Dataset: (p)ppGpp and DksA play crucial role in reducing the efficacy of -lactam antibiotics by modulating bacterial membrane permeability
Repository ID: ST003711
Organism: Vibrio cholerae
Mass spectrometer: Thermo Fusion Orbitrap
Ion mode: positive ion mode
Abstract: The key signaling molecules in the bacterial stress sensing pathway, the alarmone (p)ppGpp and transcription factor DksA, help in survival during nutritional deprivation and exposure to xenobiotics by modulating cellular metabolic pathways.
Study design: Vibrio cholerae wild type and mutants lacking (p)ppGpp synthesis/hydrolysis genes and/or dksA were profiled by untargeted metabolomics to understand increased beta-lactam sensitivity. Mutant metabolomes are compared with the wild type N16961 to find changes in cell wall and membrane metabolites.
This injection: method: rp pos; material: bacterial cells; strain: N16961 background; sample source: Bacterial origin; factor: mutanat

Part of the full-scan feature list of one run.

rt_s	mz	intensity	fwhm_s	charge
632	337.2350	1.4e4	16	-
634	319.2243	3.4e4	18	-
634	457.4365	3.3e4	11	-
634	471.4157	1.4e4	7	-
634	690.7267	1.1e4	28	-
634	393.2613	9.3e3	28	-
634	211.1693	7.4e3	16	-
635	286.3105	4.0e4	11	-
635	447.3468	4.0e4	14	1
635	287.2007	3.9e4	14	-
635	431.1549	2.9e4	12	-
635	559.5174	1.4e4	35	-
635	397.2925	9.1e3	7	-
635	141.1638	8.2e3	23	-
637	447.2506	4.0e4	5	-
637	685.4356	3.7e4	34	1
637	650.4762	2.8e4	21	1
637	341.1999	2.7e4	7	-
637	415.1826	2.4e4	12	-
637	469.3287	2.4e4	14	-
637	330.2099	1.5e4	9	-
637	706.5016	1.5e4	11	-
637	357.7401	9.3e3	18	-
637	528.4990	9.1e3	9	-
637	194.1175	8.3e3	27	-
639	553.3894	2.5e4	14	1
639	580.4447	2.5e4	11	-
639	434.2662	2.2e4	9	-
639	506.8663	1.5e4	7	-
639	690.2819	1.4e4	25	-
639	786.4362	1.2e4	9	-
639	401.1672	1.1e4	7	-
639	285.2214	8.9e3	12	-
639	89.0598	8.1e3	14	-
641	531.4078	3.7e4	18	1
641	575.4897	3.6e4	11	-
641	344.3161	2.9e4	5	-
641	253.2165	2.1e4	16	-
641	558.4627	1.4e4	7	-
641	273.2213	1.2e4	12	-
641	205.1951	9.4e3	25	-
643	272.2584	4.3e4	5	-
643	307.1905	3.5e4	9	-
643	329.1724	3.4e4	7	-
643	312.3261	2.8e4	9	-
643	693.4559	1.2e4	7	-
643	140.9525	8.3e3	14	-
643	120.9806	8.3e3	12	-
643	127.0754	7.1e3	12	-
644	319.2843	3.7e4	9	-
644	421.2231	2.4e4	5	-
644	433.3524	2.1e4	7	-
644	704.4571	2.1e4	20	2
644	438.5032	2.0e4	14	-
644	688.9873	1.5e4	21	-
644	259.0665	7.1e3	25	-
646	443.2679	4.1e4	7	-
646	376.3422	3.0e4	7	-
646	427.2906	2.8e4	7	-
646	323.2193	2.3e4	11	-
646	708.4727	2.1e4	20	2
646	700.4855	1.2e4	11	2
648	355.7340	3.7e4	18	2
648	275.2008	3.2e4	9	-
648	465.2495	2.7e4	7	-
648	695.4647	2.4e4	20	2
648	526.5196	2.1e4	12	-
648	237.2214	8.5e3	20	-
648	121.0165	7.2e3	9	-
650	323.2556	3.3e4	9	-
650	371.7089	2.7e4	14	2
650	683.4651	2.4e4	16	2
651	359.7089	3.3e4	20	2
651	200.2009	1.8e4	16	-
651	352.7392	1.8e4	18	-
651	764.4172	1.5e4	20	-
651	664.2836	1.4e4	18	-
651	659.9619	1.3e4	23	-
651	669.0678	1.2e4	23	-
651	687.9793	1.1e4	11	-
651	399.2719	8.6e3	14	-
651	716.9613	8.0e3	11	-
651	141.0910	7.1e3	18	-
653	766.5316	3.7e4	9	-
653	282.2792	3.1e4	11	-
653	414.3214	3.0e4	7	-
653	771.4874	3.0e4	7	-
653	460.7997	2.1e4	7	-
653	675.4751	1.6e4	12	2
653	703.4511	1.4e4	12	2
653	691.9503	1.2e4	9	-
653	144.1383	8.7e3	30	-
655	727.4608	3.9e4	9	1
655	573.3998	2.5e4	7	-
655	529.3734	2.3e4	7	-
655	425.3619	1.1e4	23	-
655	269.2115	1.1e4	30	-
655	127.1118	9.1e3	27	-
655	247.2057	7.9e3	16	-
657	487.3241	1.4e4	7	-
